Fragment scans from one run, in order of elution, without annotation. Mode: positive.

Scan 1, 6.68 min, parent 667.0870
BIG PEAKS [> 20 %] | 622.030
MID-SIZE PEAKS [5–20 %] | 184.073	623.032
SMALL PEAKS [≤ 5 %] | 540.005

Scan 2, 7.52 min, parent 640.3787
BIG PEAKS [> 20 %] | 184.072	463.343	464.345
MID-SIZE PEAKS [5–20 %] | 81.036	123.042	341.305	449.322	459.315	465.346	583.305

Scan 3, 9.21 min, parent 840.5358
BIG PEAKS [> 20 %] | 184.073
MID-SIZE PEAKS [5–20 %] | 185.076	341.303	697.504	698.508	782.564	783.570	838.556
SMALL PEAKS [≤ 5 %] | 679.495	723.503

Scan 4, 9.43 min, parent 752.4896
BIG PEAKS [> 20 %] | 184.073	611.467
MID-SIZE PEAKS [5–20 %] | 125.002	146.982	185.072	612.473	615.506	697.474	750.602
SMALL PEAKS [≤ 5 %] | 229.161

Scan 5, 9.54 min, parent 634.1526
BIG PEAKS [> 20 %] | 184.075	634.151
MID-SIZE PEAKS [5–20 %] | 223.069	224.065	356.069	357.067	358.073

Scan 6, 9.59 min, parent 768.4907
BIG PEAKS [> 20 %] | 184.074	627.475
MID-SIZE PEAKS [5–20 %] | 133.104	159.118	354.279	609.486	625.525	628.480
SMALL PEAKS [≤ 5 %] | 626.530	766.565

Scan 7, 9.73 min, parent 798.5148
BIG PEAKS [> 20 %] | 184.073	657.490
MID-SIZE PEAKS [5–20 %] | 185.076	413.268	658.493
SMALL PEAKS [≤ 5 %] | 131.087	186.078	373.274	623.499	659.490

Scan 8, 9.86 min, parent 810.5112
BIG PEAKS [> 20 %] | 184.073
MID-SIZE PEAKS [5–20 %] | 164.008	185.076	667.470	669.487	670.491	808.490
SMALL PEAKS [≤ 5 %] | 385.276	668.475	765.446

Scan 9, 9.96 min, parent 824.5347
BIG PEAKS [> 20 %] | 184.073
MID-SIZE PEAKS [5–20 %] | 185.077	649.519	650.521	683.504	684.507
SMALL PEAKS [≤ 5 %] | 341.305	625.484	665.514	685.508

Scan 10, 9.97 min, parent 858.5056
BIG PEAKS [> 20 %] | 184.073	185.076
MID-SIZE PEAKS [5–20 %] | 186.078	717.486	718.488	854.561	855.564	858.506
SMALL PEAKS [≤ 5 %] | 164.008	815.463

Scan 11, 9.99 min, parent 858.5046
BIG PEAKS [> 20 %] | 184.073	185.077
MID-SIZE PEAKS [5–20 %] | 186.078	717.485	854.561	858.506
SMALL PEAKS [≤ 5 %] | 164.008	718.491	815.463	855.563

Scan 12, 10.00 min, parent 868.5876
BIG PEAKS [> 20 %] | 184.073
MID-SIZE PEAKS [5–20 %] | 146.981	185.075	196.073	691.473	815.461	868.588
SMALL PEAKS [≤ 5 %] | 197.076	865.557

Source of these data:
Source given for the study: food metagenome
Acquired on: maXis
Sample: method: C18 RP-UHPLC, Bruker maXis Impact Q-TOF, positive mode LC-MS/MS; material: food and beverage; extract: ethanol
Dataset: Global Foodomics dataset 3500
Tags: food
